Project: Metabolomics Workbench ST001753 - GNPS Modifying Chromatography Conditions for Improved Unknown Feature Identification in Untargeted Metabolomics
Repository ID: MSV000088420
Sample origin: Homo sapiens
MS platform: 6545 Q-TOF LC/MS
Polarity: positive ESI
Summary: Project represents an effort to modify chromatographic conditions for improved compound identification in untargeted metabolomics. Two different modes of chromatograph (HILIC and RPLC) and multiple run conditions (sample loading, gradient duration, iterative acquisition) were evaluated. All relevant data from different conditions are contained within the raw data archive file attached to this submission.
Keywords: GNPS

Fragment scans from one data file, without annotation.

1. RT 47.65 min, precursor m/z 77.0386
75.011; 11
64.990; 6
51.015; 100
50.008; 20
46.979; 31

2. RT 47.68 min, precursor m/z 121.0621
94.029; 46
93.058; 20
91.042; 48
77.028; 100
67.019; 20

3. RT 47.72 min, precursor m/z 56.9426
43.008; 34
42.025; 100
41.018; 100
40.017; 35

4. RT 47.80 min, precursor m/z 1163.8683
388.175; 8
387.171; 100
267.113; 17
265.096; 6
121.057; 8
105.061; 59

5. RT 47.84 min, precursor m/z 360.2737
360.268; 54
283.186; 6
181.152; 4
163.143; 5
145.045; 15
103.035; 6
85.025; 100
60.078; 22

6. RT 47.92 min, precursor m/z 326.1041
285.074; 4
282.812; 5
267.067; 100
249.923; 5
249.057; 15
239.070; 5
237.055; 11
221.060; 10
211.039; 28
202.162; 6
202.041; 8
187.114; 4
168.995; 6
138.005; 4
125.001; 6
121.063; 4
109.980; 5
98.983; 8
60.046; 5
55.054; 6
43.018; 4

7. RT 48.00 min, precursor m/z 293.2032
278.180; 43
276.224; 76
251.067; 50
234.859; 39
224.040; 44
219.148; 84
211.091; 40
204.992; 53
204.047; 43
175.987; 49
160.060; 87
159.115; 55
155.081; 40
147.114; 41
137.118; 98
137.097; 59
122.000; 70
121.100; 62
93.069; 100
91.053; 44
88.976; 75
85.065; 50
85.027; 59
81.069; 40
81.035; 58
71.048; 46
67.054; 79
57.070; 71

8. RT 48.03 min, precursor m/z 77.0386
51.022; 35
46.988; 100
44.993; 37

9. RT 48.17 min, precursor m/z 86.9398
86.937; 10
70.942; 85
69.934; 100
57.933; 24
57.055; 6
56.943; 35
55.934; 16
44.051; 51
43.055; 48
42.966; 54
41.039; 61
40.971; 12

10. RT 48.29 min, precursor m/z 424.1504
424.151; 100
406.138; 13
396.146; 7
378.136; 19
376.160; 10
363.129; 8
357.127; 9
354.135; 13
352.127; 46
347.123; 14
299.145; 13
299.094; 9
284.169; 8
281.095; 8
271.066; 8
265.091; 17
255.156; 7
251.123; 17
236.128; 12
210.146; 9
203.082; 6
201.100; 9
200.994; 7
177.160; 8
173.074; 6
146.977; 14
136.074; 8
121.102; 9

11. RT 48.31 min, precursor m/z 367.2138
367.209; 100
349.200; 18
349.140; 17
349.112; 22
289.178; 15
279.155; 32
265.141; 16
219.104; 17
212.102; 16
202.084; 15
195.099; 15
179.138; 20
167.072; 22
163.989; 15
160.984; 17
155.086; 16
151.109; 38
149.061; 21
122.069; 15
121.065; 24
119.083; 20
111.083; 20
109.064; 28
85.026; 20
81.070; 34
81.034; 26
70.066; 15
57.034; 33

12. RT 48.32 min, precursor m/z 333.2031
333.199; 84
316.096; 53
301.145; 73
301.043; 41
296.356; 57
283.105; 66
269.184; 43
254.870; 48
245.830; 43
237.121; 46
235.173; 48
231.095; 40
229.161; 69
209.131; 65
203.135; 55
195.115; 64
187.110; 77
164.873; 52
149.057; 52
141.125; 55
131.085; 53
123.116; 87
95.086; 80
91.054; 71
72.088; 40
67.053; 61
58.960; 56
43.054; 100
